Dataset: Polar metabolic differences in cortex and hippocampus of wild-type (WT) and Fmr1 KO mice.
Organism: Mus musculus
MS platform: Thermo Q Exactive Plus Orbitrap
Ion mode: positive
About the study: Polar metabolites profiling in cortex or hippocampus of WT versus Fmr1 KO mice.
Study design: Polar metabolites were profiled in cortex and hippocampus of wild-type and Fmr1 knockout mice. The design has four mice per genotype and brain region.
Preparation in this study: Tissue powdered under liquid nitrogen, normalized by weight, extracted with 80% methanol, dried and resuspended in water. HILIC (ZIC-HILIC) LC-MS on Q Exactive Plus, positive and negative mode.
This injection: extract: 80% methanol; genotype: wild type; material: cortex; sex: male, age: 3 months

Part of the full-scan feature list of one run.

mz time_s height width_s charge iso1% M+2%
987.466 671 2.7e5 22 - - -
933.109 671 2.3e5 17 - - -
934.386 671 2.2e5 7 - - -
936.161 671 1.7e5 17 - - -
931.385 671 1.6e5 23 - - -
932.830 672 3.9e5 25 - - -
932.942 672 3.7e5 41 - - -
935.940 672 3.4e5 10 - - -
932.997 672 2.5e5 32 - - -
883.682 672 2.1e5 32 - - -
885.157 672 2.0e5 15 - - -
885.787 672 1.9e5 10 - - -
931.330 672 1.9e5 19 - - -
988.173 672 1.7e5 19 - - -
932.441 672 1.7e5 23 - - -
989.349 672 1.5e5 22 1 48 -
109.849 672 1.4e5 20 - - -
984.875 672 1.4e5 9 1 96 -
109.856 672 1.3e5 19 - - -
988.114 672 1.3e5 22 - - -
882.155 672 1.2e5 17 - - -
103.740 672 1.2e5 20 - - -
103.759 672 1.0e5 20 - - -
884.472 674 5.5e5 23 - - -
360.069 674 3.9e5 20 - - -
987.761 674 3.9e5 23 - - -
987.584 674 3.7e5 25 - - -
989.173 674 3.3e5 13 - - -
256.030 674 2.5e5 20 - - -
989.292 674 2.2e5 20 1 45 69
930.441 674 1.9e5 15 - - -
933.276 674 1.5e5 13 - - -
839.650 674 1.5e5 13 - - -
932.216 674 1.2e5 10 3 194 -
886.102 674 1.2e5 6 - - -
800.332 674 1.1e5 12 - - -
627.201 674 1.1e5 16 - - -
230.990 674 1.0e5 17 - - -
989.056 675 5.7e5 25 1 53 33
840.449 675 3.2e5 20 - - -
987.878 675 3.1e5 7 - - -
800.524 675 2.4e5 23 - - -
986.055 675 1.9e5 22 - - -
935.221 675 1.7e5 28 2 115 -
990.640 675 1.6e5 9 - - -
987.994 675 1.6e5 13 - - -
883.629 675 1.6e5 10 - - -
839.700 675 1.4e5 22 - - -
984.822 675 1.3e5 17 - - -
930.712 675 1.1e5 13 - - -
929.772 675 9.4e4 15 - - -
840.549 677 4.2e5 20 - - -
840.699 677 2.6e5 17 - - -
840.749 677 2.5e5 20 - - -
935.884 677 2.4e5 25 - - -
990.817 677 2.4e5 13 - - -
935.828 677 2.3e5 15 - - -
934.332 677 2.2e5 15 - - -
930.496 677 2.0e5 19 - - -
989.232 677 1.9e5 23 - - -
931.551 677 1.8e5 23 - - -
936.109 677 1.6e5 22 - - -
933.330 677 1.4e5 17 - - -
985.818 677 1.4e5 19 - - -
987.289 677 1.4e5 25 - - -
991.232 677 1.4e5 26 - - -
233.149 677 1.4e5 16 - - -
886.049 677 1.4e5 16 - - -
986.293 677 1.3e5 25 - - -
984.231 677 1.3e5 17 - - -
109.843 677 1.3e5 19 - - -
109.862 677 1.1e5 19 - - -
983.226 677 9.5e4 15 - - -
103.734 677 9.4e4 20 - - -
884.894 678 6.8e5 28 - - -
988.291 678 6.1e5 17 - - -
987.820 678 4.8e5 13 - - -
840.399 678 4.7e5 15 - - -
840.599 678 4.7e5 15 - - -
933.442 678 4.2e5 25 - - -
987.525 678 4.0e5 7 - - -
884.999 678 3.8e5 30 - - -
884.419 678 3.8e5 26 - - -
990.702 678 3.4e5 10 - - -
932.775 678 3.3e5 22 - - -
883.788 678 2.9e5 17 - - -
931.164 678 2.8e5 16 - - -
933.054 678 2.6e5 26 3 157 -
883.839 678 2.5e5 16 - - -
931.107 678 2.5e5 26 1 42 -
986.231 678 2.5e5 13 - - -
932.608 678 2.4e5 17 - - -
932.496 678 2.4e5 10 - - -
800.380 678 2.3e5 10 - - -
886.680 678 2.3e5 13 - - -
886.891 678 2.0e5 16 - - -
985.230 678 1.9e5 12 - - -
839.601 678 1.8e5 15 - - -
987.115 678 1.5e5 12 - - -
103.746 678 1.5e5 20 - - -
103.753 678 1.3e5 22 - - -
109.836 678 1.2e5 23 - - -
103.765 678 1.1e5 19 - - -
842.497 678 1.1e5 13 - - -
109.829 678 9.4e4 17 - - -
936.939 678 8.6e4 10 - - -
103.771 678 8.1e4 19 - - -
934.165 680 5.0e5 23 1 49 -
884.947 680 4.6e5 25 1 37 26
840.650 680 3.8e5 16 - - -
932.720 680 3.8e5 23 - - -
987.642 680 3.4e5 22 - - -
840.299 680 2.7e5 17 - - -
990.875 680 2.6e5 12 - - -
990.172 680 2.1e5 12 1 63 -
884.368 680 1.8e5 30 - - -
991.470 680 1.4e5 13 - - -
987.056 680 1.2e5 17 - - -
252.073 680 9.2e4 17 - - -
109.869 680 8.9e4 19 - - -
130.086 681 4.0e5 19 - - -
840.500 681 3.8e5 23 - - -
987.701 681 3.5e5 22 - - -
934.886 681 2.9e5 22 - - -
800.476 681 2.5e5 9 - - -
933.164 681 2.2e5 15 - - -
406.145 681 1.8e5 25 - - -
884.313 681 1.4e5 26 - - -
886.840 681 1.0e5 9 - - -
606.084 683 3.9e5 17 - - -
989.114 683 3.9e5 23 1 59 -
988.233 683 3.7e5 15 - - -
934.997 683 2.5e5 23 3 105 -
987.408 683 2.4e5 9 - - -
987.347 683 2.4e5 22 - - -
985.170 683 2.3e5 22 - - -
935.995 683 2.1e5 19 - - -
985.055 683 1.9e5 15 - - -
885.102 683 1.9e5 16 - - -
931.219 683 1.5e5 22 - - -
934.774 683 1.3e5 20 - - -
986.348 683 1.2e5 10 - - -
936.050 683 1.1e5 25 - - -
928.606 683 1.1e5 9 - - -
989.642 683 1.0e5 23 - - -
934.554 683 9.8e4 12 - - -
542.058 683 8.4e4 6 - - -
628.067 683 7.7e4 7 - - -
932.663 684 4.9e5 10 - - -
987.937 684 3.1e5 25 - - -
883.577 684 2.3e5 25 - - -
527.034 684 1.9e5 16 - - -
986.115 684 1.8e5 28 - - -
989.819 684 1.8e5 19 - - -
886.628 684 1.7e5 9 - - -
486.063 684 1.7e5 16 - - -
984.409 684 1.4e5 17 - - -
989.586 684 1.2e5 10 - - -
990.232 684 8.7e4 7 - - -
144.138 684 8.3e4 36 - - -
225.131 684 8.0e4 10 - - -
885.051 686 3.0e5 6 - - -
218.150 686 2.8e5 23 - - -
840.349 686 2.8e5 32 - - -
284.043 686 2.0e5 13 - - -
330.073 686 1.6e5 25 - - -
234.077 686 1.6e5 45 - - -
991.351 686 1.5e5 20 - - -
929.660 686 1.2e5 17 - - -
934.830 687 2.3e5 16 - - -
693.122 688 3.4e5 14 - - -
191.139 688 2.6e5 20 - - -
764.619 688 1.6e5 10 - - -
740.033 690 7.0e5 9 - - -
853.574 690 7.0e5 10 - - -
765.308 690 6.6e5 17 - - -
672.606 690 4.4e5 17 - - -
652.971 690 4.1e5 19 - - -
964.779 690 3.7e5 12 - - -
634.200 690 3.1e5 9 - - -
924.704 690 2.8e5 9 - - -
739.765 691 7.1e5 13 - - -
765.413 691 7.0e5 12 - - -
821.924 691 5.9e5 14 - - -
715.837 691 5.7e5 13 - - -
765.170 691 5.0e5 10 - - -
653.001 691 4.9e5 7 - - -
672.788 691 4.7e5 16 - - -
792.498 691 4.5e5 10 1 27 -
693.845 691 4.4e5 6 - - -
693.499 691 4.2e5 10 - - -
887.596 691 4.1e5 23 - - -
739.999 691 3.9e5 17 - - -
716.225 691 3.8e5 6 - - -
853.613 691 3.8e5 14 - - -
822.036 691 3.7e5 12 - - -
924.538 691 3.7e5 16 - - -
653.061 691 3.3e5 9 - - -
739.265 691 2.7e5 16 - - -
765.552 691 2.5e5 22 - - -
